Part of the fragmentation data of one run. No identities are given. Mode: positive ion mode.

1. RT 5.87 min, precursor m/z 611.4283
| m/z | rel. int. |
|---|---|
| 64.0338 | 31 |
| 64.0368 | 5 |
| 206.2491 | 3 |
| 277.1591 | 3 |
| 317.2097 | 100 |
| 318.2114 | 5 |
| 335.2070 | 64 |
| 336.2094 | 14 |
| 353.2175 | 11 |
| 588.3376 | 20 |

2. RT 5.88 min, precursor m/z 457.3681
| m/z | rel. int. |
|---|---|
| 63.9541 | 30 |
| 81.0704 | 52 |
| 95.0859 | 61 |
| 107.0858 | 49 |
| 109.1015 | 58 |
| 121.1013 | 61 |
| 123.1170 | 100 |
| 133.1011 | 35 |
| 135.1166 | 43 |
| 147.1166 | 49 |
| 149.1326 | 34 |
| 161.1321 | 34 |
| 175.1483 | 29 |
| 187.1481 | 57 |
| 189.1638 | 67 |
| 215.1794 | 44 |
| 217.1953 | 89 |
| 227.1791 | 65 |
| 255.2109 | 53 |
| 273.2209 | 33 |
| 283.2060 | 34 |
| 301.2157 | 39 |

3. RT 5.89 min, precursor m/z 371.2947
| m/z | rel. int. |
|---|---|
| 63.9119 | 23 |
| 81.0704 | 26 |
| 93.0704 | 25 |
| 95.0860 | 48 |
| 107.0859 | 51 |
| 109.1016 | 41 |
| 119.0858 | 15 |
| 121.1014 | 79 |
| 123.1171 | 43 |
| 133.1012 | 22 |
| 135.1170 | 56 |
| 147.1170 | 29 |
| 149.1325 | 100 |
| 161.1325 | 36 |
| 163.1481 | 57 |
| 175.1481 | 32 |
| 177.1639 | 39 |
| 189.1638 | 29 |
| 191.1794 | 25 |
| 203.1797 | 20 |
| 205.1952 | 15 |
| 217.1950 | 21 |

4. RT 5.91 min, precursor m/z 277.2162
| m/z | rel. int. |
|---|---|
| 55.0549 | 21 |
| 63.9008 | 15 |
| 67.0548 | 31 |
| 69.0705 | 21 |
| 71.0861 | 23 |
| 79.0547 | 51 |
| 81.0704 | 57 |
| 83.0860 | 17 |
| 93.0703 | 100 |
| 95.0859 | 39 |
| 105.0702 | 21 |
| 107.0858 | 59 |
| 109.1013 | 18 |
| 119.0857 | 17 |
| 121.1013 | 51 |
| 133.1013 | 14 |
| 135.1168 | 54 |
| 147.1166 | 17 |
| 149.1325 | 23 |
| 151.1113 | 14 |
| 161.1326 | 13 |
| 277.2160 | 23 |

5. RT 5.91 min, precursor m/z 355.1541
| m/z | rel. int. |
|---|---|
| 67.0547 | 4 |
| 69.0704 | 2 |
| 81.0704 | 6 |
| 83.0861 | 2 |
| 93.0702 | 2 |
| 95.0861 | 3 |
| 105.0699 | 7 |
| 121.0650 | 2 |
| 131.0492 | 19 |
| 133.0647 | 30 |
| 135.0440 | 100 |
| 135.1171 | 2 |
| 136.0475 | 4 |
| 145.0648 | 2 |
| 149.0595 | 8 |
| 161.0595 | 27 |
| 173.0597 | 14 |
| 177.1276 | 11 |
| 186.0674 | 5 |
| 187.0752 | 8 |
| 308.8988 | 2 |
| 323.1277 | 5 |

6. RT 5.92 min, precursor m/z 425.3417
| m/z | rel. int. |
|---|---|
| 85.0653 | 86 |
| 95.0859 | 74 |
| 107.0858 | 42 |
| 109.1015 | 57 |
| 119.0857 | 38 |
| 121.1014 | 61 |
| 133.1013 | 53 |
| 135.1168 | 46 |
| 145.1012 | 54 |
| 147.1168 | 66 |
| 149.1325 | 37 |
| 159.1168 | 49 |
| 161.1325 | 79 |
| 163.1481 | 34 |
| 173.1325 | 48 |
| 175.1483 | 45 |
| 187.1482 | 80 |
| 189.1637 | 39 |
| 201.1638 | 100 |
| 203.1794 | 35 |
| 215.1795 | 54 |
| 407.3306 | 55 |

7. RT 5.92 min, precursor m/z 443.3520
| m/z | rel. int. |
|---|---|
| 81.0704 | 29 |
| 85.0654 | 33 |
| 93.0704 | 18 |
| 95.0859 | 100 |
| 107.0858 | 44 |
| 109.1015 | 53 |
| 119.0857 | 37 |
| 121.1014 | 49 |
| 123.1169 | 21 |
| 133.1012 | 36 |
| 135.1169 | 29 |
| 145.1013 | 24 |
| 147.1170 | 36 |
| 149.1325 | 34 |
| 159.1167 | 23 |
| 161.1325 | 39 |
| 173.1328 | 18 |
| 175.1481 | 26 |
| 187.1482 | 27 |
| 189.1637 | 27 |
| 201.1637 | 18 |
| 205.1584 | 22 |

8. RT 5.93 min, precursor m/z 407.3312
| m/z | rel. int. |
|---|---|
| 81.0704 | 32 |
| 85.0653 | 50 |
| 95.0859 | 73 |
| 107.0858 | 40 |
| 109.1015 | 66 |
| 119.0857 | 48 |
| 121.1013 | 47 |
| 133.1012 | 56 |
| 135.1169 | 34 |
| 145.1012 | 48 |
| 147.1168 | 41 |
| 159.1168 | 58 |
| 161.1324 | 43 |
| 173.1324 | 55 |
| 175.1481 | 37 |
| 187.1481 | 65 |
| 189.1637 | 36 |
| 199.1482 | 33 |
| 201.1637 | 100 |
| 203.1794 | 29 |
| 215.1794 | 50 |
| 407.3308 | 80 |

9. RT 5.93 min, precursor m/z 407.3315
| m/z | rel. int. |
|---|---|
| 81.0705 | 39 |
| 85.0653 | 65 |
| 95.0860 | 97 |
| 107.0859 | 53 |
| 109.1015 | 82 |
| 119.0858 | 63 |
| 121.1014 | 58 |
| 123.1171 | 34 |
| 133.1013 | 75 |
| 135.1170 | 40 |
| 145.1013 | 60 |
| 147.1169 | 53 |
| 159.1170 | 79 |
| 161.1327 | 53 |
| 173.1326 | 60 |
| 175.1484 | 40 |
| 187.1482 | 72 |
| 189.1640 | 45 |
| 199.1483 | 41 |
| 201.1639 | 100 |
| 215.1795 | 53 |
| 407.3309 | 59 |

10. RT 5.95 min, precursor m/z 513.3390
| m/z | rel. int. |
|---|---|
| 56.9701 | 44 |
| 107.0864 | 49 |
| 114.0915 | 52 |
| 145.8983 | 53 |
| 195.0994 | 58 |
| 299.2854 | 60 |
| 495.3390 | 100 |

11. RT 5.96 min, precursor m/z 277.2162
| m/z | rel. int. |
|---|---|
| 55.0550 | 35 |
| 67.0548 | 77 |
| 69.0705 | 68 |
| 71.0861 | 24 |
| 79.0548 | 65 |
| 81.0340 | 79 |
| 81.0704 | 79 |
| 91.0547 | 29 |
| 93.0703 | 100 |
| 95.0495 | 69 |
| 95.0859 | 41 |
| 105.0702 | 35 |
| 107.0858 | 56 |
| 109.1014 | 32 |
| 119.0857 | 29 |
| 121.1014 | 27 |
| 133.1012 | 38 |
| 147.1168 | 26 |
| 151.1117 | 41 |
| 161.1324 | 24 |
| 165.1274 | 27 |
| 277.2160 | 42 |

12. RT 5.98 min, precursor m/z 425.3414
| m/z | rel. int. |
|---|---|
| 63.9415 | 52 |
| 81.0704 | 40 |
| 85.0653 | 97 |
| 95.0859 | 94 |
| 107.0858 | 62 |
| 109.1014 | 71 |
| 119.0855 | 49 |
| 121.1014 | 68 |
| 133.1012 | 66 |
| 135.1170 | 53 |
| 145.1011 | 57 |
| 147.1169 | 75 |
| 149.1326 | 47 |
| 159.1168 | 66 |
| 161.1327 | 93 |
| 173.1327 | 54 |
| 175.1482 | 42 |
| 187.1481 | 91 |
| 189.1640 | 41 |
| 201.1640 | 100 |
| 215.1793 | 47 |
| 407.3303 | 55 |

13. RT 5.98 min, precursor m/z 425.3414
| m/z | rel. int. |
|---|---|
| 81.0704 | 43 |
| 85.0653 | 100 |
| 95.0859 | 92 |
| 107.0858 | 61 |
| 109.1014 | 72 |
| 119.0857 | 57 |
| 121.1013 | 72 |
| 133.1012 | 61 |
| 135.1169 | 58 |
| 145.1012 | 53 |
| 147.1167 | 71 |
| 149.1325 | 43 |
| 159.1169 | 53 |
| 161.1324 | 87 |
| 163.1482 | 35 |
| 173.1324 | 49 |
| 175.1482 | 44 |
| 187.1481 | 87 |
| 189.1639 | 46 |
| 201.1637 | 81 |
| 215.1792 | 52 |
| 407.3305 | 45 |

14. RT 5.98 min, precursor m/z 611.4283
| m/z | rel. int. |
|---|---|
| 67.0546 | 4 |
| 79.0548 | 4 |
| 81.0701 | 2 |
| 95.0856 | 4 |
| 107.0859 | 2 |
| 109.1014 | 3 |
| 114.0914 | 4 |
| 119.0851 | 2 |
| 121.1009 | 3 |
| 133.1015 | 2 |
| 303.7103 | 2 |
| 317.2093 | 89 |
| 318.2121 | 4 |
| 335.2064 | 100 |
| 336.2085 | 12 |
| 353.2165 | 26 |
| 354.2176 | 3 |
| 358.2248 | 4 |
| 448.2927 | 2 |
| 491.2749 | 9 |
| 544.4214 | 2 |
| 551.2947 | 8 |

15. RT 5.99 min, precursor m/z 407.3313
| m/z | rel. int. |
|---|---|
| 81.0704 | 49 |
| 85.0653 | 43 |
| 95.0860 | 95 |
| 107.0858 | 61 |
| 109.1015 | 84 |
| 119.0857 | 65 |
| 121.1014 | 74 |
| 123.1171 | 43 |
| 133.1013 | 66 |
| 135.1170 | 53 |
| 145.1012 | 57 |
| 147.1168 | 45 |
| 149.1325 | 45 |
| 159.1170 | 68 |
| 161.1326 | 54 |
| 173.1326 | 56 |
| 175.1482 | 46 |
| 187.1481 | 71 |
| 189.1639 | 49 |
| 201.1639 | 100 |
| 215.1793 | 52 |
| 407.3302 | 94 |

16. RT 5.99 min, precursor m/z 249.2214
| m/z | rel. int. |
|---|---|
| 55.0550 | 45 |
| 67.0549 | 70 |
| 69.0705 | 90 |
| 79.0548 | 38 |
| 81.0341 | 100 |
| 81.0704 | 81 |
| 83.0497 | 32 |
| 83.0861 | 24 |
| 93.0704 | 44 |
| 95.0496 | 83 |
| 95.0859 | 47 |
| 97.1015 | 21 |
| 105.0703 | 24 |
| 107.0859 | 35 |
| 109.0651 | 21 |
| 109.1015 | 40 |
| 121.1013 | 22 |
| 123.1171 | 20 |
| 133.1013 | 34 |
| 151.1119 | 71 |
| 165.1276 | 34 |
| 249.2213 | 47 |

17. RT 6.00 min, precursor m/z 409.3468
| m/z | rel. int. |
|---|---|
| 81.0704 | 51 |
| 85.0653 | 54 |
| 95.0859 | 100 |
| 107.0858 | 62 |
| 109.1014 | 86 |
| 119.0856 | 40 |
| 121.1013 | 76 |
| 123.1169 | 47 |
| 133.1013 | 46 |
| 135.1169 | 53 |
| 137.1326 | 34 |
| 145.1012 | 36 |
| 147.1168 | 46 |
| 149.1325 | 47 |
| 159.1167 | 37 |
| 161.1325 | 54 |
| 163.1480 | 38 |
| 175.1480 | 43 |
| 187.1481 | 48 |
| 189.1637 | 44 |
| 201.1637 | 39 |
| 203.1795 | 61 |

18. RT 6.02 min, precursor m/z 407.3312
| m/z | rel. int. |
|---|---|
| 81.0704 | 41 |
| 85.0653 | 58 |
| 95.0859 | 91 |
| 107.0858 | 81 |
| 109.1015 | 94 |
| 119.0858 | 64 |
| 121.1014 | 96 |
| 133.1012 | 64 |
| 135.1168 | 58 |
| 145.1011 | 100 |
| 147.1168 | 73 |
| 159.1167 | 60 |
| 161.1324 | 76 |
| 163.1483 | 40 |
| 173.1324 | 49 |
| 175.1482 | 55 |
| 187.1481 | 87 |
| 189.1638 | 50 |
| 201.1638 | 88 |
| 203.1794 | 48 |
| 205.1586 | 62 |
| 407.3304 | 46 |

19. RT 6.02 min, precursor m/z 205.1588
| m/z | rel. int. |
|---|---|
| 69.0705 | 12 |
| 81.0704 | 23 |
| 85.0653 | 9 |
| 91.0546 | 9 |
| 93.0703 | 21 |
| 95.0859 | 20 |
| 105.0702 | 33 |
| 107.0858 | 26 |
| 109.1015 | 21 |
| 113.9640 | 17 |
| 119.0857 | 8 |
| 121.1013 | 70 |
| 123.1168 | 8 |
| 133.1012 | 100 |
| 135.1168 | 19 |
| 145.1011 | 18 |
| 147.1168 | 11 |
| 149.1325 | 34 |
| 161.1324 | 9 |
| 163.1481 | 11 |
| 187.1480 | 12 |
| 205.1586 | 14 |

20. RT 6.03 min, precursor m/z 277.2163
| m/z | rel. int. |
|---|---|
| 55.0549 | 33 |
| 67.0549 | 81 |
| 69.0704 | 68 |
| 79.0547 | 60 |
| 81.0340 | 64 |
| 81.0704 | 88 |
| 83.0496 | 22 |
| 91.0547 | 32 |
| 93.0703 | 100 |
| 95.0495 | 61 |
| 95.0859 | 53 |
| 105.0701 | 43 |
| 107.0859 | 63 |
| 109.1014 | 35 |
| 119.0857 | 25 |
| 121.1015 | 34 |
| 133.1014 | 35 |
| 135.1169 | 28 |
| 147.1166 | 36 |
| 151.1116 | 34 |
| 165.1273 | 23 |
| 277.2162 | 44 |

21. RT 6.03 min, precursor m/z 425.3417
| m/z | rel. int. |
|---|---|
| 85.0653 | 71 |
| 95.0860 | 58 |
| 99.0808 | 30 |
| 107.0859 | 66 |
| 109.1014 | 84 |
| 119.0858 | 34 |
| 121.1014 | 63 |
| 123.1171 | 33 |
| 133.1013 | 100 |
| 135.1169 | 46 |
| 145.1012 | 49 |
| 147.1169 | 52 |
| 149.1324 | 35 |
| 159.1169 | 47 |
| 161.1325 | 67 |
| 163.1482 | 31 |
| 173.1325 | 36 |
| 175.1482 | 40 |
| 187.1485 | 56 |
| 201.1638 | 54 |
| 205.1585 | 38 |
| 215.1792 | 36 |

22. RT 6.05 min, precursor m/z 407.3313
| m/z | rel. int. |
|---|---|
| 81.0704 | 38 |
| 85.0653 | 45 |
| 95.0860 | 87 |
| 107.0858 | 71 |
| 109.1015 | 81 |
| 119.0857 | 58 |
| 121.1013 | 81 |
| 133.1012 | 52 |
| 135.1168 | 45 |
| 145.1012 | 93 |
| 147.1167 | 73 |
| 149.1326 | 41 |
| 159.1169 | 69 |
| 161.1324 | 77 |
| 173.1325 | 51 |
| 175.1483 | 49 |
| 187.1481 | 77 |
| 189.1637 | 49 |
| 201.1638 | 100 |
| 203.1794 | 44 |
| 205.1588 | 71 |
| 407.3312 | 74 |

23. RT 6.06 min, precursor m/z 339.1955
| m/z | rel. int. |
|---|---|
| 81.0704 | 13 |
| 93.0703 | 11 |
| 95.0858 | 8 |
| 107.0858 | 8 |
| 109.1013 | 6 |
| 111.0806 | 5 |
| 123.1170 | 10 |
| 133.1010 | 6 |
| 137.0963 | 4 |
| 145.1012 | 4 |
| 151.1116 | 9 |
| 173.0960 | 82 |
| 174.0994 | 6 |
| 183.0807 | 5 |
| 187.1116 | 9 |
| 199.1116 | 9 |
| 201.0909 | 100 |
| 202.0942 | 8 |
| 211.1115 | 4 |
| 225.1272 | 6 |
| 237.1275 | 5 |
| 293.1898 | 11 |

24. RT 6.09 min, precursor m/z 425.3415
| m/z | rel. int. |
|---|---|
| 63.9143 | 38 |
| 81.0704 | 58 |
| 85.0653 | 48 |
| 95.0859 | 100 |
| 107.0859 | 73 |
| 109.1015 | 86 |
| 119.0858 | 45 |
| 121.1013 | 78 |
| 123.1170 | 56 |
| 133.1012 | 75 |
| 135.1169 | 65 |
| 145.1012 | 32 |
| 147.1168 | 56 |
| 149.1324 | 43 |
| 159.1168 | 42 |
| 161.1326 | 67 |
| 163.1481 | 36 |
| 173.1325 | 37 |
| 175.1483 | 44 |
| 187.1482 | 60 |
| 189.1640 | 38 |
| 201.1638 | 46 |

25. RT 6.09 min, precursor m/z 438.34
| m/z | rel. int. |
|---|---|
| 81.0704 | 55 |
| 93.0702 | 35 |
| 95.0859 | 100 |
| 107.0859 | 66 |
| 109.1014 | 83 |
| 119.0856 | 53 |
| 121.1013 | 87 |
| 123.1170 | 52 |
| 133.1012 | 65 |
| 135.1169 | 63 |
| 145.1011 | 34 |
| 147.1168 | 74 |
| 149.1325 | 44 |
| 159.1168 | 41 |
| 161.1324 | 80 |
| 163.1482 | 36 |
| 173.1325 | 36 |
| 175.1482 | 67 |
| 187.1483 | 36 |
| 189.1638 | 49 |
| 201.1638 | 43 |
| 203.1795 | 55 |

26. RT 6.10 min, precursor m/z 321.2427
| m/z | rel. int. |
|---|---|
| 57.0706 | 100 |
| 58.0740 | 2 |
| 81.0704 | 3 |
| 85.0653 | 15 |
| 95.0858 | 3 |
| 97.1016 | 4 |
| 105.0702 | 29 |
| 115.1117 | 3 |
| 119.0857 | 4 |
| 133.1011 | 2 |
| 135.1173 | 3 |
| 149.1323 | 2 |
| 161.1324 | 74 |
| 162.1358 | 6 |
| 165.1267 | 3 |
| 189.1279 | 3 |
| 189.1638 | 6 |
| 191.1793 | 6 |
| 257.2262 | 3 |
| 275.2369 | 11 |

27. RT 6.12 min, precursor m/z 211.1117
| m/z | rel. int. |
|---|---|
| 81.0702 | 1 |
| 95.0858 | 1 |
| 119.9571 | 3 |
| 137.9673 | 1 |
| 155.0856 | 1 |
| 167.0853 | 1 |
| 168.0932 | 3 |
| 169.1003 | 1 |
| 178.0779 | 1 |
| 181.0646 | 7 |
| 182.0695 | 1 |
| 183.0806 | 1 |
| 183.1166 | 4 |
| 189.0052 | 1 |
| 193.1009 | 4 |
| 195.0805 | 5 |
| 196.0881 | 21 |
| 197.0920 | 2 |
| 211.1116 | 100 |

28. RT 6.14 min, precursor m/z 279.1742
| m/z | rel. int. |
|---|---|
| 57.0706 | 14 |
| 67.0548 | 65 |
| 69.0704 | 17 |
| 71.0861 | 18 |
| 81.0703 | 100 |
| 93.0702 | 17 |
| 95.0859 | 95 |
| 109.1014 | 43 |
| 123.1168 | 17 |
| 149.0233 | 19 |
| 195.1168 | 21 |
| 211.1116 | 44 |
| 219.1167 | 15 |
| 221.0966 | 17 |
| 221.1319 | 22 |
| 223.1115 | 53 |
| 235.1478 | 21 |
| 237.1270 | 25 |
| 246.1398 | 14 |
| 257.1058 | 19 |
| 261.1635 | 33 |
| 279.1747 | 22 |

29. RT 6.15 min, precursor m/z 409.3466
| m/z | rel. int. |
|---|---|
| 81.0703 | 54 |
| 93.0702 | 24 |
| 95.0859 | 100 |
| 107.0857 | 52 |
| 109.1014 | 75 |
| 119.0856 | 31 |
| 121.1013 | 63 |
| 123.1169 | 43 |
| 133.1011 | 43 |
| 135.1168 | 53 |
| 137.1324 | 28 |
| 147.1168 | 36 |
| 149.1324 | 38 |
| 161.1322 | 42 |
| 163.1480 | 37 |
| 173.1326 | 26 |
| 175.1480 | 37 |
| 187.1481 | 28 |
| 189.1636 | 31 |
| 191.1793 | 25 |
| 201.1637 | 27 |
| 203.1795 | 28 |

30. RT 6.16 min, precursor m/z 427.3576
| m/z | rel. int. |
|---|---|
| 69.0705 | 22 |
| 81.0704 | 74 |
| 93.0704 | 22 |
| 95.0859 | 100 |
| 97.1015 | 26 |
| 107.0858 | 39 |
| 109.1014 | 96 |
| 119.0857 | 31 |
| 121.1014 | 58 |
| 123.1169 | 57 |
| 133.1011 | 36 |
| 135.1169 | 43 |
| 147.1169 | 34 |
| 149.1325 | 36 |
| 161.1323 | 38 |
| 163.1480 | 31 |
| 175.1482 | 29 |
| 187.1483 | 21 |
| 189.1638 | 36 |
| 203.1795 | 28 |
| 215.1795 | 24 |
| 309.2787 | 48 |

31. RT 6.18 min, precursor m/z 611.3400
| m/z | rel. int. |
|---|---|
| 115.9642 | 27 |
| 133.9747 | 5 |
| 143.9953 | 3 |
| 229.0368 | 5 |
| 241.0368 | 5 |
| 243.0526 | 14 |
| 361.1657 | 3 |
| 435.1808 | 11 |
| 437.1968 | 4 |
| 451.2133 | 29 |
| 452.2168 | 4 |
| 453.2299 | 13 |
| 469.2246 | 100 |
| 470.2276 | 14 |
| 471.2398 | 11 |
| 479.2198 | 13 |
| 511.2690 | 3 |
| 527.2678 | 11 |
| 529.2828 | 35 |
| 530.2850 | 7 |
| 547.2925 | 4 |
| 587.3219 | 5 |

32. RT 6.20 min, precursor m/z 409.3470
| m/z | rel. int. |
|---|---|
| 81.0704 | 65 |
| 93.0702 | 29 |
| 95.0859 | 99 |
| 107.0858 | 72 |
| 109.1014 | 100 |
| 119.0857 | 50 |
| 121.1013 | 86 |
| 123.1169 | 74 |
| 133.1012 | 62 |
| 135.1167 | 75 |
| 137.1324 | 29 |
| 147.1167 | 53 |
| 149.1324 | 52 |
| 159.1166 | 34 |
| 161.1324 | 58 |
| 163.1481 | 47 |
| 173.1325 | 39 |
| 175.1480 | 44 |
| 187.1481 | 38 |
| 189.1274 | 43 |
| 189.1635 | 41 |
| 203.1789 | 32 |

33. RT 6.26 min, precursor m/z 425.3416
| m/z | rel. int. |
|---|---|
| 81.0704 | 49 |
| 85.0652 | 40 |
| 93.0702 | 29 |
| 95.0858 | 100 |
| 107.0858 | 59 |
| 109.1014 | 80 |
| 119.0856 | 41 |
| 121.1012 | 65 |
| 123.1168 | 43 |
| 133.1010 | 39 |
| 135.1168 | 50 |
| 147.1166 | 47 |
| 149.1324 | 41 |
| 161.1324 | 48 |
| 163.1479 | 31 |
| 173.1323 | 33 |
| 175.1479 | 48 |
| 187.1480 | 31 |
| 189.1637 | 30 |
| 201.1635 | 32 |
| 203.1794 | 31 |
| 407.3299 | 32 |

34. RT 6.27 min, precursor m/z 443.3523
| m/z | rel. int. |
|---|---|
| 63.9932 | 32 |
| 69.0705 | 24 |
| 81.0704 | 44 |
| 93.0702 | 27 |
| 95.0859 | 82 |
| 107.0858 | 53 |
| 109.1014 | 66 |
| 119.0857 | 35 |
| 121.1012 | 100 |
| 122.1045 | 29 |
| 123.1169 | 41 |
| 133.1012 | 34 |
| 135.1169 | 44 |
| 145.1008 | 25 |
| 147.1168 | 39 |
| 149.1325 | 30 |
| 159.1169 | 28 |
| 161.1324 | 35 |
| 175.1480 | 29 |
| 187.1478 | 30 |
| 189.1636 | 29 |
| 201.1638 | 25 |

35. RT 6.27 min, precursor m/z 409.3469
| m/z | rel. int. |
|---|---|
| 81.0703 | 49 |
| 93.0703 | 28 |
| 95.0859 | 100 |
| 107.0858 | 61 |
| 109.1014 | 89 |
| 119.0856 | 41 |
| 121.1013 | 67 |
| 123.1168 | 50 |
| 133.1012 | 53 |
| 135.1169 | 61 |
| 137.1325 | 28 |
| 147.1168 | 50 |
| 149.1325 | 41 |
| 159.1168 | 31 |
| 161.1324 | 42 |
| 163.1479 | 34 |
| 173.1326 | 34 |
| 175.1479 | 37 |
| 187.1482 | 42 |
| 189.1637 | 42 |
| 201.1638 | 31 |
| 203.1793 | 43 |

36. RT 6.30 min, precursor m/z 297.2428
| m/z | rel. int. |
|---|---|
| 55.0551 | 10 |
| 57.0706 | 29 |
| 67.0549 | 32 |
| 69.0706 | 24 |
| 71.0862 | 41 |
| 81.0705 | 46 |
| 83.0861 | 17 |
| 93.0704 | 17 |
| 95.0860 | 50 |
| 97.1017 | 16 |
| 99.0809 | 16 |
| 107.0860 | 16 |
| 109.1015 | 26 |
| 121.1014 | 18 |
| 123.1171 | 13 |
| 125.0963 | 11 |
| 135.1170 | 15 |
| 141.1279 | 10 |
| 147.1172 | 13 |
| 169.1589 | 23 |
| 183.1381 | 100 |
| 251.2368 | 10 |

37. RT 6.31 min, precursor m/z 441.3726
| m/z | rel. int. |
|---|---|
| 81.0704 | 51 |
| 93.0704 | 25 |
| 95.0859 | 62 |
| 107.0859 | 45 |
| 109.1014 | 47 |
| 119.0856 | 27 |
| 121.1013 | 48 |
| 123.1169 | 100 |
| 133.1012 | 41 |
| 135.1169 | 74 |
| 145.1011 | 34 |
| 147.1167 | 35 |
| 149.1326 | 38 |
| 159.1167 | 33 |
| 161.1324 | 31 |
| 173.1325 | 33 |
| 187.1479 | 41 |
| 189.1639 | 21 |
| 201.1638 | 24 |
| 227.1793 | 67 |
| 229.1952 | 27 |
| 257.2264 | 29 |

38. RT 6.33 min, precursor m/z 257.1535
| m/z | rel. int. |
|---|---|
| 69.0705 | 29 |
| 105.0701 | 3 |
| 119.0492 | 10 |
| 145.1011 | 10 |
| 155.0855 | 8 |
| 158.0727 | 3 |
| 161.0959 | 3 |
| 173.0960 | 31 |
| 174.0992 | 2 |
| 183.0804 | 12 |
| 186.0674 | 4 |
| 189.0909 | 5 |
| 201.0909 | 100 |
| 202.0943 | 9 |
| 257.1534 | 16 |

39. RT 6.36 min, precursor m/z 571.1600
| m/z | rel. int. |
|---|---|
| 81.0704 | 2 |
| 374.0779 | 2 |
| 375.0867 | 25 |
| 376.0899 | 3 |
| 387.0859 | 3 |
| 401.0659 | 9 |
| 403.0811 | 2 |
| 419.0764 | 8 |
| 451.1175 | 1 |
| 465.1358 | 2 |
| 466.1417 | 6 |
| 467.1487 | 3 |
| 482.0960 | 2 |
| 483.1447 | 9 |
| 493.1289 | 2 |
| 495.1445 | 4 |
| 511.1400 | 12 |
| 512.1419 | 2 |
| 521.1240 | 2 |
| 539.1345 | 4 |
| 553.1494 | 1 |
| 571.1605 | 100 |

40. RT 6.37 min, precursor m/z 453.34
| m/z | rel. int. |
|---|---|
| 81.0704 | 60 |
| 93.0705 | 46 |
| 95.0859 | 100 |
| 105.0701 | 34 |
| 107.0858 | 77 |
| 109.1015 | 81 |
| 119.0857 | 72 |
| 121.1014 | 86 |
| 123.1170 | 54 |
| 133.1011 | 65 |
| 135.1169 | 70 |
| 147.1169 | 58 |
| 149.1327 | 43 |
| 159.1168 | 48 |
| 161.1329 | 36 |
| 173.1323 | 43 |
| 175.1478 | 46 |
| 185.1324 | 38 |
| 187.1486 | 42 |
| 189.1642 | 38 |
| 435.3261 | 44 |
| 453.3416 | 45 |

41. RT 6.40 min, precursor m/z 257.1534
| m/z | rel. int. |
|---|---|
| 63.9863 | 3 |
| 69.0704 | 30 |
| 105.0700 | 3 |
| 119.0493 | 10 |
| 145.1011 | 10 |
| 155.0852 | 9 |
| 158.0724 | 3 |
| 161.0960 | 3 |
| 173.0959 | 31 |
| 174.0995 | 3 |
| 183.0802 | 14 |
| 186.0673 | 4 |
| 189.0907 | 6 |
| 201.0908 | 100 |
| 202.0940 | 10 |
| 233.8991 | 2 |
| 257.1534 | 17 |

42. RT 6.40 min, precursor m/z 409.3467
| m/z | rel. int. |
|---|---|
| 81.0703 | 52 |
| 85.0652 | 61 |
| 95.0858 | 100 |
| 107.0857 | 60 |
| 109.1014 | 69 |
| 119.0856 | 39 |
| 121.1012 | 72 |
| 123.1169 | 47 |
| 133.1011 | 40 |
| 135.1167 | 63 |
| 137.1324 | 38 |
| 145.1010 | 42 |
| 147.1167 | 56 |
| 149.1323 | 44 |
| 161.1322 | 49 |
| 163.1479 | 34 |
| 173.1324 | 35 |
| 187.1479 | 51 |
| 189.1636 | 33 |
| 201.1638 | 43 |
| 203.1793 | 36 |
| 205.1950 | 43 |

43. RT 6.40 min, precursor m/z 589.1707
| m/z | rel. int. |
|---|---|
| 63.9881 | 15 |
| 81.0703 | 8 |
| 95.0859 | 5 |
| 107.0859 | 6 |
| 119.0493 | 12 |
| 121.1014 | 6 |
| 163.0388 | 11 |
| 179.0694 | 8 |
| 375.0876 | 7 |
| 401.0649 | 5 |
| 419.0758 | 61 |
| 420.0784 | 8 |
| 483.1429 | 12 |
| 493.1292 | 8 |
| 497.1280 | 7 |
| 511.1389 | 100 |
| 512.1425 | 19 |
| 515.0975 | 22 |
| 529.1492 | 20 |
| 553.1527 | 8 |
| 571.1601 | 96 |
| 572.1643 | 16 |

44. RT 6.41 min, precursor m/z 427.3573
| m/z | rel. int. |
|---|---|
| 81.0704 | 49 |
| 85.0653 | 70 |
| 95.0859 | 78 |
| 107.0858 | 48 |
| 109.1014 | 56 |
| 119.0857 | 39 |
| 121.1013 | 55 |
| 123.1169 | 100 |
| 133.1012 | 39 |
| 135.1168 | 42 |
| 145.1011 | 35 |
| 147.1168 | 40 |
| 149.1324 | 40 |
| 159.1168 | 50 |
| 173.1325 | 33 |
| 187.1482 | 45 |
| 189.1636 | 40 |
| 213.1639 | 61 |
| 215.1793 | 60 |
| 231.1743 | 53 |
| 243.2106 | 67 |
| 271.2053 | 40 |

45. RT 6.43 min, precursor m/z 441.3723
| m/z | rel. int. |
|---|---|
| 81.0705 | 64 |
| 93.0704 | 31 |
| 95.0861 | 100 |
| 105.0703 | 34 |
| 107.0859 | 55 |
| 109.1016 | 82 |
| 119.0859 | 42 |
| 121.1015 | 68 |
| 123.1171 | 92 |
| 133.1014 | 50 |
| 135.1171 | 68 |
| 145.1014 | 32 |
| 147.1171 | 38 |
| 149.1327 | 44 |
| 159.1172 | 36 |
| 161.1328 | 40 |
| 173.1326 | 31 |
| 175.1483 | 29 |
| 187.1484 | 39 |
| 189.1644 | 30 |
| 201.1639 | 28 |
| 227.1798 | 39 |

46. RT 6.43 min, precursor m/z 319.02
| m/z | rel. int. |
|---|---|
| 118.0417 | 3 |
| 135.0442 | 3 |
| 155.0004 | 3 |
| 182.9953 | 6 |
| 192.9794 | 11 |
| 210.9901 | 100 |
| 211.9936 | 5 |
| 224.9691 | 4 |
| 229.0004 | 7 |
| 234.0062 | 12 |

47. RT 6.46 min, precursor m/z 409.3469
| m/z | rel. int. |
|---|---|
| 81.0704 | 55 |
| 85.0653 | 76 |
| 95.0860 | 100 |
| 107.0859 | 62 |
| 109.1015 | 70 |
| 119.0857 | 45 |
| 121.1013 | 76 |
| 123.1170 | 53 |
| 133.1012 | 43 |
| 135.1170 | 70 |
| 137.1326 | 41 |
| 145.1014 | 49 |
| 147.1167 | 58 |
| 149.1326 | 55 |
| 161.1325 | 66 |
| 163.1483 | 49 |
| 173.1328 | 40 |
| 175.1483 | 40 |
| 187.1481 | 66 |
| 201.1638 | 56 |
| 203.1795 | 44 |
| 205.1951 | 55 |

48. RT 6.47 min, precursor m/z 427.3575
| m/z | rel. int. |
|---|---|
| 81.0704 | 43 |
| 85.0653 | 61 |
| 95.0859 | 73 |
| 107.0858 | 48 |
| 109.1014 | 52 |
| 119.0857 | 40 |
| 121.1013 | 48 |
| 123.1169 | 100 |
| 133.1010 | 37 |
| 135.1169 | 34 |
| 147.1168 | 47 |
| 149.1325 | 41 |
| 159.1168 | 44 |
| 173.1327 | 39 |
| 175.1484 | 32 |
| 187.1480 | 42 |
| 189.1638 | 42 |
| 213.1636 | 67 |
| 215.1793 | 55 |
| 231.1744 | 47 |
| 243.2108 | 81 |
| 271.2058 | 32 |

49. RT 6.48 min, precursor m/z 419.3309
| m/z | rel. int. |
|---|---|
| 81.0703 | 33 |
| 95.0858 | 58 |
| 107.0858 | 40 |
| 109.1014 | 57 |
| 119.0856 | 42 |
| 121.1013 | 41 |
| 133.1012 | 50 |
| 135.1167 | 29 |
| 145.1011 | 39 |
| 147.1166 | 34 |
| 157.1010 | 27 |
| 159.1167 | 48 |
| 161.1324 | 33 |
| 171.1167 | 32 |
| 173.1323 | 43 |
| 185.1323 | 34 |
| 187.1480 | 33 |
| 199.1479 | 44 |
| 201.1636 | 44 |
| 213.1635 | 34 |
| 227.1791 | 28 |
| 419.3302 | 100 |

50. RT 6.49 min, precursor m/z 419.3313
| m/z | rel. int. |
|---|---|
| 81.0704 | 63 |
| 95.0860 | 100 |
| 107.0859 | 70 |
| 109.1015 | 81 |
| 119.0858 | 67 |
| 121.1014 | 71 |
| 123.1171 | 42 |
| 133.1013 | 75 |
| 135.1169 | 50 |
| 145.1012 | 55 |
| 147.1168 | 55 |
| 157.1012 | 43 |
| 159.1169 | 70 |
| 161.1326 | 49 |
| 171.1168 | 45 |
| 173.1326 | 62 |
| 185.1325 | 50 |
| 187.1482 | 55 |
| 199.1481 | 67 |
| 201.1639 | 63 |
| 213.1637 | 48 |
| 419.3307 | 87 |

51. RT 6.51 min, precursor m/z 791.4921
| m/z | rel. int. |
|---|---|
| 81.0705 | 2 |
| 93.0702 | 1 |
| 121.1014 | 2 |
| 135.1163 | 2 |
| 349.1985 | 21 |
| 405.2246 | 7 |
| 409.2585 | 3 |
| 423.2353 | 71 |
| 424.2389 | 8 |
| 465.2833 | 3 |
| 479.2614 | 20 |
| 480.2623 | 2 |
| 791.4912 | 100 |

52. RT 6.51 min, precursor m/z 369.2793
| m/z | rel. int. |
|---|---|
| 69.0704 | 29 |
| 81.0704 | 61 |
| 93.0701 | 40 |
| 95.0859 | 100 |
| 105.0702 | 34 |
| 107.0858 | 86 |
| 109.1015 | 57 |
| 119.0857 | 65 |
| 121.1013 | 73 |
| 123.1170 | 38 |
| 133.1011 | 67 |
| 135.1169 | 33 |
| 145.1011 | 30 |
| 147.1167 | 49 |
| 159.1169 | 36 |
| 161.1327 | 33 |
| 167.1066 | 29 |
| 179.1066 | 66 |
| 187.1480 | 34 |
| 189.1638 | 80 |
| 203.1793 | 34 |
| 369.2785 | 56 |

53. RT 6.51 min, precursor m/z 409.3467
| m/z | rel. int. |
|---|---|
| 81.0704 | 53 |
| 85.0654 | 64 |
| 95.0860 | 100 |
| 107.0859 | 54 |
| 109.1015 | 72 |
| 119.0858 | 44 |
| 121.1015 | 63 |
| 123.1171 | 50 |
| 133.1013 | 48 |
| 135.1170 | 67 |
| 137.1325 | 42 |
| 145.1013 | 47 |
| 147.1170 | 55 |
| 149.1326 | 48 |
| 161.1326 | 56 |
| 163.1480 | 41 |
| 187.1484 | 54 |
| 189.1638 | 41 |
| 201.1640 | 56 |
| 203.1793 | 56 |
| 205.1952 | 49 |
| 217.1949 | 37 |

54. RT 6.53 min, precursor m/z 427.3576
| m/z | rel. int. |
|---|---|
| 81.0703 | 74 |
| 85.0652 | 64 |
| 95.0859 | 100 |
| 107.0857 | 61 |
| 109.1014 | 61 |
| 119.0856 | 46 |
| 121.1012 | 73 |
| 123.1169 | 97 |
| 133.1010 | 45 |
| 135.1167 | 49 |
| 147.1167 | 54 |
| 149.1324 | 48 |
| 159.1167 | 45 |
| 163.1482 | 33 |
| 173.1324 | 36 |
| 175.1481 | 35 |
| 187.1481 | 48 |
| 189.1637 | 41 |
| 213.1635 | 50 |
| 215.1793 | 51 |
| 231.1742 | 43 |
| 243.2108 | 57 |

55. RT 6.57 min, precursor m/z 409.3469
| m/z | rel. int. |
|---|---|
| 81.0703 | 53 |
| 85.0652 | 54 |
| 95.0859 | 100 |
| 107.0857 | 60 |
| 109.1015 | 66 |
| 119.0857 | 36 |
| 121.1013 | 74 |
| 123.1169 | 50 |
| 133.1011 | 48 |
| 135.1167 | 66 |
| 137.1324 | 44 |
| 145.1011 | 36 |
| 147.1166 | 56 |
| 149.1324 | 45 |
| 159.1167 | 37 |
| 161.1322 | 51 |
| 163.1480 | 41 |
| 175.1480 | 37 |
| 187.1479 | 53 |
| 201.1636 | 48 |
| 203.1793 | 44 |
| 205.1946 | 40 |

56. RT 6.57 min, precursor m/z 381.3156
| m/z | rel. int. |
|---|---|
| 81.0703 | 85 |
| 93.0702 | 36 |
| 95.0859 | 100 |
| 107.0857 | 69 |
| 109.1013 | 71 |
| 119.0856 | 53 |
| 121.1012 | 70 |
| 123.1169 | 43 |
| 133.1012 | 70 |
| 135.1168 | 69 |
| 145.1010 | 35 |
| 147.1167 | 51 |
| 149.1324 | 54 |
| 159.1167 | 63 |
| 161.1324 | 92 |
| 163.1480 | 45 |
| 173.1321 | 38 |
| 175.1480 | 70 |
| 187.1481 | 41 |
| 189.1634 | 49 |
| 201.1637 | 34 |
| 381.3152 | 45 |

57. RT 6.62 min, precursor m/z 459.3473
| m/z | rel. int. |
|---|---|
| 69.0705 | 24 |
| 81.0703 | 42 |
| 85.0653 | 23 |
| 89.0602 | 34 |
| 95.0860 | 69 |
| 107.0859 | 52 |
| 109.1016 | 67 |
| 119.0858 | 29 |
| 121.1014 | 62 |
| 123.0808 | 30 |
| 123.1170 | 68 |
| 133.1011 | 31 |
| 135.1169 | 69 |
| 147.1171 | 42 |
| 149.1328 | 40 |
| 159.1168 | 22 |
| 161.1323 | 37 |
| 163.1481 | 37 |
| 175.1480 | 31 |
| 189.1638 | 29 |
| 353.2838 | 100 |
| 399.3270 | 37 |

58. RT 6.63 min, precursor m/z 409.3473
| m/z | rel. int. |
|---|---|
| 81.0703 | 53 |
| 85.0653 | 63 |
| 95.0859 | 100 |
| 107.0857 | 53 |
| 109.1014 | 74 |
| 119.0856 | 45 |
| 121.1013 | 74 |
| 123.1169 | 45 |
| 133.1012 | 43 |
| 135.1169 | 66 |
| 137.1323 | 43 |
| 147.1168 | 55 |
| 149.1326 | 46 |
| 161.1325 | 54 |
| 163.1480 | 42 |
| 173.1323 | 37 |
| 187.1480 | 47 |
| 189.1638 | 39 |
| 201.1638 | 44 |
| 203.1795 | 50 |
| 205.1949 | 42 |
| 217.1948 | 36 |

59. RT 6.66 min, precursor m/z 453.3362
| m/z | rel. int. |
|---|---|
| 81.0704 | 47 |
| 93.0702 | 36 |
| 95.0859 | 100 |
| 107.0858 | 68 |
| 109.1014 | 81 |
| 119.0857 | 54 |
| 121.1013 | 91 |
| 123.1169 | 65 |
| 133.1012 | 71 |
| 135.1168 | 51 |
| 145.1015 | 40 |
| 147.1169 | 88 |
| 149.1326 | 42 |
| 159.1166 | 51 |
| 161.1324 | 50 |
| 173.1325 | 44 |
| 175.1477 | 40 |
| 189.1274 | 47 |
| 189.1638 | 39 |
| 201.1635 | 36 |
| 417.3151 | 57 |
| 435.3260 | 91 |

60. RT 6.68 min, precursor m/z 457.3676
| m/z | rel. int. |
|---|---|
| 81.0704 | 37 |
| 95.0859 | 35 |
| 107.0859 | 31 |
| 109.1015 | 36 |
| 121.1013 | 37 |
| 123.1170 | 100 |
| 133.1014 | 18 |
| 135.1170 | 25 |
| 147.1168 | 27 |
| 149.1324 | 23 |
| 187.1481 | 55 |
| 189.1639 | 42 |
| 215.1795 | 40 |
| 217.1951 | 87 |
| 227.1793 | 68 |
| 243.1742 | 18 |
| 245.1901 | 28 |
| 255.2105 | 44 |
| 261.1850 | 21 |
| 273.2212 | 30 |
| 283.2055 | 35 |
| 301.2162 | 43 |

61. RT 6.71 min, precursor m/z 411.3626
| m/z | rel. int. |
|---|---|
| 81.0705 | 60 |
| 93.0704 | 26 |
| 95.0860 | 100 |
| 107.0859 | 58 |
| 109.1015 | 71 |
| 119.0858 | 28 |
| 121.1014 | 63 |
| 123.1171 | 49 |
| 133.1014 | 46 |
| 135.1169 | 56 |
| 137.1326 | 29 |
| 147.1170 | 48 |
| 149.1325 | 44 |
| 161.1326 | 47 |
| 163.1483 | 36 |
| 175.1483 | 33 |
| 177.1639 | 30 |
| 189.1637 | 39 |
| 191.1794 | 24 |
| 201.1642 | 23 |
| 203.1796 | 47 |
| 217.1952 | 23 |

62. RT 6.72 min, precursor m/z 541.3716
| m/z | rel. int. |
|---|---|
| 55.2956 | 2 |
| 55.4215 | 2 |
| 57.3772 | 2 |
| 60.7921 | 2 |
| 63.7879 | 34 |
| 67.3676 | 2 |
| 83.0072 | 2 |
| 94.4383 | 2 |
| 96.7740 | 6 |
| 541.3776 | 100 |

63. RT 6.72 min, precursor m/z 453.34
| m/z | rel. int. |
|---|---|
| 69.0706 | 40 |
| 81.0704 | 67 |
| 95.0859 | 91 |
| 105.0702 | 48 |
| 107.0858 | 93 |
| 109.1014 | 77 |
| 119.0857 | 56 |
| 121.1013 | 100 |
| 123.1171 | 54 |
| 133.1013 | 65 |
| 135.1168 | 72 |
| 145.1008 | 50 |
| 147.1169 | 88 |
| 149.1325 | 40 |
| 159.1168 | 61 |
| 161.1326 | 62 |
| 173.1327 | 50 |
| 175.1478 | 42 |
| 187.1483 | 37 |
| 201.1635 | 41 |
| 435.3277 | 39 |
| 453.3341 | 48 |

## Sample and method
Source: Euphorbiaceae
Mass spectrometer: Q-Exactive Plus
Preparation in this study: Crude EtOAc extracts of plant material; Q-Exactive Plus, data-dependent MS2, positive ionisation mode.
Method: Q-Exactive Plus, ddMS2, positive mode
Material: plant crude extract
Setting: New Caledonia
Extract: ethyl acetate
Title: New Caledonian Euphorbiaceae part1
Tags: euphorbiaceae, new-caledonia
